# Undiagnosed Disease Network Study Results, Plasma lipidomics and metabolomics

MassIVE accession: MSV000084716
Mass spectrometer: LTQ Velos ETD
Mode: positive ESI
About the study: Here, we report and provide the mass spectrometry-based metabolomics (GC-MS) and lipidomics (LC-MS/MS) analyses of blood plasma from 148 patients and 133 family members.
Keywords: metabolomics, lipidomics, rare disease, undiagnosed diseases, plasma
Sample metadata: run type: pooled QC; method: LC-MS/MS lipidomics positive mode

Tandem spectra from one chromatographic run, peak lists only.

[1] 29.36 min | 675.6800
ProductMz | Rel. Int.
:--- | :---
306.268 | 999
305.258 | 733
307.265 | 384

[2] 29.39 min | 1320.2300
ProductMz | Rel. Int.
:--- | :---
1301.835 | 999
1260.431 | 891
561.366 | 848
1302.754 | 715
1072.710 | 644
1245.375 | 622
803.964 | 509
1284.216 | 331
1246.311 | 325
1282.791 | 318
1270.060 | 280
1274.460 | 236
1116.112 | 222
370.283 | 214
1145.562 | 188
1292.717 | 157
957.321 | 93

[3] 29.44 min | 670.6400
ProductMz | Rel. Int.
:--- | :---
652.594 | 999
303.269 | 570
653.592 | 568
370.324 | 381
371.368 | 277
583.252 | 225
311.312 | 202
369.378 | 179
313.280 | 175
283.210 | 159
612.399 | 157
611.360 | 147
635.616 | 143
610.373 | 143
312.293 | 116
532.489 | 112
613.306 | 111
624.430 | 91

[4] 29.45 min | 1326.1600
ProductMz | Rel. Int.
:--- | :---
674.739 | 999
1308.133 | 669
1316.972 | 523
1264.897 | 495
675.884 | 493
1183.696 | 448
1269.103 | 319
674.014 | 290
1266.048 | 275
1279.327 | 264
1296.196 | 256
1223.148 | 240
902.134 | 214
1273.906 | 209
1289.257 | 208
581.531 | 182
1262.768 | 176
587.684 | 170

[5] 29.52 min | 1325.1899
ProductMz | Rel. Int.
:--- | :---
673.679 | 999
674.698 | 801
1281.057 | 264
1288.875 | 260
1069.283 | 243
1283.059 | 223
1159.365 | 204
1295.229 | 204
1040.750 | 198
1081.888 | 182
1239.817 | 170
1211.814 | 160
700.475 | 154
1274.228 | 140
847.781 | 130
1195.966 | 124
882.713 | 122
1268.061 | 115

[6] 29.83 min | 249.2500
ProductMz | Rel. Int.
:--- | :---
132.166 | 999
118.124 | 290
231.160 | 110

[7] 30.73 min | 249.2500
ProductMz | Rel. Int.
:--- | :---
132.174 | 999
118.157 | 315
231.159 | 101

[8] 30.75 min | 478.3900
ProductMz | Rel. Int.
:--- | :---
461.238 | 999
460.330 | 582
419.188 | 365
418.208 | 280
421.186 | 199
420.202 | 193
393.229 | 166
443.242 | 148
433.427 | 116
459.490 | 115
415.255 | 98
442.274 | 96
293.011 | 93
417.290 | 92
435.332 | 89
391.324 | 89
434.371 | 82
469.389 | 81

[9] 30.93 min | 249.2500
ProductMz | Rel. Int.
:--- | :---
132.094 | 999
118.108 | 294
231.130 | 114

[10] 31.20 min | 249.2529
ProductMz | Rel. Int.
:--- | :---
132.097 | 999
118.129 | 288
231.137 | 115

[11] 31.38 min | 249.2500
ProductMz | Rel. Int.
:--- | :---
132.150 | 999
118.124 | 283
231.146 | 101

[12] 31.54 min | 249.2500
ProductMz | Rel. Int.
:--- | :---
132.118 | 999
118.109 | 280
231.122 | 113

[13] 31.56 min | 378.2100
ProductMz | Rel. Int.
:--- | :---
360.200 | 999
361.161 | 607
318.269 | 457
319.156 | 270
99.087 | 156
101.061 | 145
293.188 | 134
343.232 | 133
115.073 | 130
113.122 | 129
320.191 | 114
157.139 | 114
97.084 | 107
248.270 | 107
334.257 | 106
141.129 | 103
123.113 | 98
302.329 | 92

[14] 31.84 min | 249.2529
ProductMz | Rel. Int.
:--- | :---
132.161 | 999
118.146 | 285
231.238 | 107

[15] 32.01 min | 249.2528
ProductMz | Rel. Int.
:--- | :---
132.135 | 999
118.096 | 312
231.197 | 106

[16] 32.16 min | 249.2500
ProductMz | Rel. Int.
:--- | :---
132.089 | 999
118.145 | 269
231.217 | 119

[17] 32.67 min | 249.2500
ProductMz | Rel. Int.
:--- | :---
132.157 | 999
118.125 | 277
231.155 | 100

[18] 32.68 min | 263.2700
ProductMz | Rel. Int.
:--- | :---
132.138 | 999
104.992 | 82

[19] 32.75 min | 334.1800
ProductMz | Rel. Int.
:--- | :---
316.220 | 999
215.070 | 719
317.234 | 717
157.117 | 273
169.089 | 247
274.168 | 219
97.107 | 211
109.148 | 207
276.131 | 185
171.128 | 181
299.221 | 162
141.097 | 143
275.172 | 138
113.130 | 124
271.230 | 122
293.083 | 121
291.891 | 119
257.110 | 118

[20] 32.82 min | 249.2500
ProductMz | Rel. Int.
:--- | :---
132.130 | 999
118.116 | 269
231.131 | 101

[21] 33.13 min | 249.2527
ProductMz | Rel. Int.
:--- | :---
132.127 | 999
118.125 | 317
231.183 | 84

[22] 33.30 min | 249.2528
ProductMz | Rel. Int.
:--- | :---
132.124 | 999
118.118 | 309
231.165 | 100

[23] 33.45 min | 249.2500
ProductMz | Rel. Int.
:--- | :---
132.111 | 999
118.105 | 275
231.117 | 102

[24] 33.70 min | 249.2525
ProductMz | Rel. Int.
:--- | :---
132.083 | 999
118.119 | 280
231.122 | 117

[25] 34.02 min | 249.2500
ProductMz | Rel. Int.
:--- | :---
132.129 | 999
118.116 | 275
231.144 | 119
